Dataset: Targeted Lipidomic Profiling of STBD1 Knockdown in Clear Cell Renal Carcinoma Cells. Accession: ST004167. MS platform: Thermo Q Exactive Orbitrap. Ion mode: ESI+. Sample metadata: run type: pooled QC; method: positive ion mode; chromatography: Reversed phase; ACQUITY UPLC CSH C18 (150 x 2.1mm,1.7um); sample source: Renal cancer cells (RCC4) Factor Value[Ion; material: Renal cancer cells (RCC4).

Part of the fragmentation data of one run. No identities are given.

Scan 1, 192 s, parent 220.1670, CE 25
86.9083:14 90.9772:67 127.0664:13 217.0550:16 220.1689:100

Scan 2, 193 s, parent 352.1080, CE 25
102.1283:100 142.1586:12 229.2146:10

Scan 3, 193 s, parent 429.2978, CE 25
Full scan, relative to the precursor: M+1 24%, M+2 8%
97.4844:58 99.2994:38 123.2637:46 153.7821:46 162.6261:41 270.0889:41 308.0819:49 429.2971:100

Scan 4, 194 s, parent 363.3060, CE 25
164.9215:14 275.7387:14 357.9300:14 360.3175:13 363.3071:100

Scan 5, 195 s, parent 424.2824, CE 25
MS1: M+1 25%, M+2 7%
89.0604:65 90.9768:68 96.9930:81 157.0090:59 171.1391:65 220.9351:100 290.1949:65 357.2697:65

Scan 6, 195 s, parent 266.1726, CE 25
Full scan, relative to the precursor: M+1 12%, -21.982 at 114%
220.1688:5 266.1730:100

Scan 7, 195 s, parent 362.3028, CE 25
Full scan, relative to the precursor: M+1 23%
78.0635:4 118.9415:4 211.2364:4 299.3107:4 329.8495:4 362.3030:100

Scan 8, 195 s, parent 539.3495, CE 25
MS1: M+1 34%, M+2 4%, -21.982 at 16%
294.9497:3 492.4478:5 539.3477:100

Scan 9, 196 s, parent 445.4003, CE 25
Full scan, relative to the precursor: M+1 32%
93.0405:48 97.4794:100 97.4856:72 109.3284:47 143.9423:51 145.4409:56 146.4525:49 149.4023:53

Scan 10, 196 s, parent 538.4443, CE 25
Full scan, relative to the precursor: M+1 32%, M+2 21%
286.8952:4 336.7681:5 351.3216:10 355.1933:5 377.3380:13 417.3701:13 467.2812:5 491.4456:40 491.5063:8 538.4446:100

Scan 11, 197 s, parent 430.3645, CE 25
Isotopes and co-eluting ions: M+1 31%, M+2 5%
97.4844:100 174.1484:31 388.2184:27

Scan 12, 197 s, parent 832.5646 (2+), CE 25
87.0447:9 89.0604:22 97.4828:10 133.0861:25 177.1123:9 184.0731:9 227.2006:100 228.2052:6 355.0702:12 1096.3369:6

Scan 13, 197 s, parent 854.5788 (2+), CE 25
78.5323:6 89.0604:28 97.4818:25 133.0863:12 184.0736:21 227.2004:100 317.2013:7 537.4907:7 896.4203:8 1088.5498:7

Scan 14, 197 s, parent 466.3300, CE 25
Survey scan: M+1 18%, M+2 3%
75.9329:31 224.1583:33 294.3162:100 312.3261:63 448.3130:52 466.3240:95

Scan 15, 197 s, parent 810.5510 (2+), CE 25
81.2003:5 89.0603:21 97.4842:21 117.0914:7 133.0864:21 227.2005:100 377.5653:5 455.6329:5 909.8782:6 1152.3931:6

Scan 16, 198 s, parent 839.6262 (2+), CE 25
87.0448:34 97.4821:20 99.0809:34 101.0967:24 108.0864:27 115.0758:51 117.0914:100 157.1226:26 175.1331:70 233.1754:51

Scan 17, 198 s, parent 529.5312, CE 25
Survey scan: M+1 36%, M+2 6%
104.1074:8 184.0739:9 228.2318:2 256.2635:100

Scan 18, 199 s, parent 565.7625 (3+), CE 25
97.4824:100 102.4691:44 149.7776:45 175.1339:71 235.0304:46 438.4518:47 465.5324:48 700.1362:60 1121.1383:55 1145.5272:56

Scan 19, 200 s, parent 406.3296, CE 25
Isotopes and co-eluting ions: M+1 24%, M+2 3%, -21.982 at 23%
97.4804:17 109.6621:7 121.3243:7 133.9426:7 138.3249:8 141.6972:7 360.3239:97 406.3286:100

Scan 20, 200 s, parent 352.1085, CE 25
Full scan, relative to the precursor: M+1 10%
102.1283:100 233.8512:4

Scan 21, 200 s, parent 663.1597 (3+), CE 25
97.4814:66 115.0755:49 117.0913:60 175.1329:31 220.3178:28 354.1707:31 495.2624:53 551.3267:94 607.3913:100 905.8950:27

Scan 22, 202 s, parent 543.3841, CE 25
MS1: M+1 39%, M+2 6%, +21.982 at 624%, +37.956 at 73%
117.9295:37 149.0745:76 182.1967:39 336.2910:66 405.1210:38 413.3185:99 525.3714:100

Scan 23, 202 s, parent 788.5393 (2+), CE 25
89.0604:54 104.3825:9 133.0863:17 177.1120:12 227.2008:100 228.2042:13 579.1005:20 579.1933:14 1145.3953:9 1539.3842:10

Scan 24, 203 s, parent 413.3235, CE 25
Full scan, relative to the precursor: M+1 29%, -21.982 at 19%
102.0374:11 132.0481:9 149.0745:42 212.2375:16 213.2412:19 231.2506:10 294.2791:12 336.2890:39 356.9975:10 413.3221:100

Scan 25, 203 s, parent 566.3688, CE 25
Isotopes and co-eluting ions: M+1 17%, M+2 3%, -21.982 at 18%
117.0911:2 117.1009:2 200.8913:1 486.8753:2 506.3428:2 566.3680:100

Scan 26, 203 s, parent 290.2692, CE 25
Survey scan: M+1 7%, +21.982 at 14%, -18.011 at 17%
86.0606:5 90.9772:14 114.0985:6 122.0807:5 228.2320:7 235.0525:5 242.2475:16 290.2683:100

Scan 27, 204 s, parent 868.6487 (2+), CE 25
87.0445:36 97.4833:87 115.0757:32 117.0918:100 157.1232:28 175.1332:50 233.1766:32 234.4386:22 463.4676:22 627.7518:22

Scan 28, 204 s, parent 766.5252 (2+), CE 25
82.3022:8 97.4839:21 124.0985:8 133.0860:16 177.1125:8 227.2005:100 315.9156:8 448.7223:9 1136.9758:8 1490.5663:9

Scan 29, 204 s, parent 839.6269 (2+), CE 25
87.0448:29 97.4800:9 99.0808:26 101.0967:15 108.0863:28 115.0759:54 117.0914:100 157.1224:27 175.1330:56 233.1750:37

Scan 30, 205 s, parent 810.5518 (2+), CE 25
89.0603:17 97.4789:6 97.4848:9 133.0862:17 177.1125:6 227.2007:100 451.5999:6 798.2903:8 1263.8256:7 1566.7650:7

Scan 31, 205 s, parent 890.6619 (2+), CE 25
97.4837:94 99.0813:37 117.0913:100 157.1228:29 175.1329:49 363.7799:28 496.5898:32 912.7534:32 1122.4247:29 1306.5780:32

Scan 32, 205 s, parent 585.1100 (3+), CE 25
97.4826:100 117.0916:28 120.7657:20 175.1323:26 192.3708:21 451.2114:22 698.9344:22 1363.2413:26 1497.2273:25 1683.0894:24

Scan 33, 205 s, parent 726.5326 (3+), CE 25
97.4821:80 115.0757:58 117.0911:59 175.1331:55 308.1992:44 592.4521:100 645.7414:41 726.5289:51 1253.2476:44 1897.0186:43

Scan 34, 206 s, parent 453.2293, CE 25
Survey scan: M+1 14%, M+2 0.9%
102.1283:100 261.1529:3 316.8698:4

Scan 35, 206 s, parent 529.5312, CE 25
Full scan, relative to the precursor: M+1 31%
87.9402:4 104.1075:18 173.8608:4 184.0735:19 200.2015:5 256.2637:100 284.2959:8

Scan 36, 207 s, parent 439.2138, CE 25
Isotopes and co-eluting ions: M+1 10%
88.1128:34 102.1283:100 426.7116:7

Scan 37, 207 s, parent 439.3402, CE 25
77.6838:6 86.1380:6 88.1128:43 93.4883:6 97.4835:14 102.1283:100 182.3830:7 439.3407:70

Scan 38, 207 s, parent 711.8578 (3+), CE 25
97.4830:56 117.0909:71 144.7847:38 167.9154:35 175.1324:45 579.1035:100 579.1965:48 801.5903:34 1643.7777:38 2128.8242:45

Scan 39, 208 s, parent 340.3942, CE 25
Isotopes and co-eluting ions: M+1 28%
180.7884:1 323.2127:1 340.3938:100

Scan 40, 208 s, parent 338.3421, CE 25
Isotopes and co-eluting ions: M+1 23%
81.0707:16 83.0864:13 88.1128:100 95.0862:23 97.1016:26 109.1016:14 128.1076:11 303.3049:19 321.3162:19 338.3413:59

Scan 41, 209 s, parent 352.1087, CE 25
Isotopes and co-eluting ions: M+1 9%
102.1283:100 235.1353:4 276.2552:4

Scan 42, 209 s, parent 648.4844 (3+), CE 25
91.2796:25 97.4781:30 97.4838:100 117.0915:65 145.8456:25 157.1228:24 175.1334:38 233.1754:32 323.9317:29 439.2654:25

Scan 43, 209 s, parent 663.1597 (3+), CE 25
97.4824:83 117.0915:60 157.1230:27 175.1331:30 275.9835:25 495.2657:89 551.3307:100 585.4962:23 607.3907:80 1897.1932:36

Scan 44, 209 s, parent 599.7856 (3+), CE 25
90.2910:29 90.5557:30 97.4829:51 117.0910:29 168.7313:31 202.6954:32 238.7484:30 579.1583:100 1213.6267:39 1396.8796:31

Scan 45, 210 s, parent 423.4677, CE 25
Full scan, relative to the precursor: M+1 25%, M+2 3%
83.9671:2 145.8894:2 191.0544:2 334.7710:3 423.4671:100

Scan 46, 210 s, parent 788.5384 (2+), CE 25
89.0604:17 97.4822:10 133.0862:12 177.1116:9 184.0732:8 227.2008:100 228.2041:6 752.6967:7 940.1622:7 1241.0645:7

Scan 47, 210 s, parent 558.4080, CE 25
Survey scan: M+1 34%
79.9606:9 86.9025:10 102.1283:100 128.9303:9 169.9999:9 236.1718:9 329.0506:10 343.1579:9

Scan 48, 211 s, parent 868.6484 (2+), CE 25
87.0446:39 97.4826:17 99.0811:27 108.0861:21 115.0759:43 117.0914:100 157.1226:20 175.1332:66 233.1741:33 291.2168:16

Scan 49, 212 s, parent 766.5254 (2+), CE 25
89.0603:22 91.9136:5 97.4799:19 133.0862:17 215.2562:5 227.2006:100 228.2030:6 310.7964:5 378.7502:6 1498.4017:7

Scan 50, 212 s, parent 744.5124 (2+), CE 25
89.0603:32 97.4810:17 133.0861:21 160.5897:8 169.1941:9 227.2008:100 442.3206:8 498.5937:9 888.3436:9 982.2942:9

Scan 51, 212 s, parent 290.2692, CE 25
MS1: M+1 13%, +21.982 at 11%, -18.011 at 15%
96.1202:5 181.8254:5 185.8903:5 242.2494:10 290.2682:100

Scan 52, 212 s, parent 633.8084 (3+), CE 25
97.4792:89 97.4851:100 103.6648:49 117.0913:99 175.1329:57 253.8948:50 679.2195:53 1034.8049:62 1430.5806:58 1716.5022:58

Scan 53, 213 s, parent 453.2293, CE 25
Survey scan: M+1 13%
102.1283:100 105.0706:3 355.6593:3 394.8649:3

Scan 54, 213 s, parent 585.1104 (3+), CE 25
87.0446:31 97.4791:58 97.4856:57 108.0866:31 117.0914:100 157.1217:30 175.1328:54 233.1760:31 862.0915:34 1273.8276:32

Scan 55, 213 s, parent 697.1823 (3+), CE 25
97.4840:62 115.0758:60 117.0915:100 175.1322:73 232.5355:40 774.5588:45 893.9427:44 986.8712:40

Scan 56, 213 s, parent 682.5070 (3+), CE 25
94.6378:31 97.4814:65 115.0757:28 117.0915:100 157.5690:29 162.0377:30 175.1333:50 213.9252:29 423.9763:30 1788.4341:40

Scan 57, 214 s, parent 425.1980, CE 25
88.1126:100 90.9770:40 98.0030:29 220.9345:55 286.0079:34 288.9184:30 388.2603:31

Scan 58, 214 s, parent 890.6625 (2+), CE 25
97.4793:63 97.4849:53 117.0914:100 147.5132:33 157.1204:37 175.1336:58 179.0445:35 363.6657:36 567.7848:34 1418.4895:47

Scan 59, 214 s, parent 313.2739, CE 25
296.3313:51 313.2729:100

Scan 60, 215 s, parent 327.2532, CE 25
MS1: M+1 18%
89.0605:88 95.0866:58 109.1013:54 121.1024:53 125.8623:48 127.1117:80 228.8923:54 327.2525:100
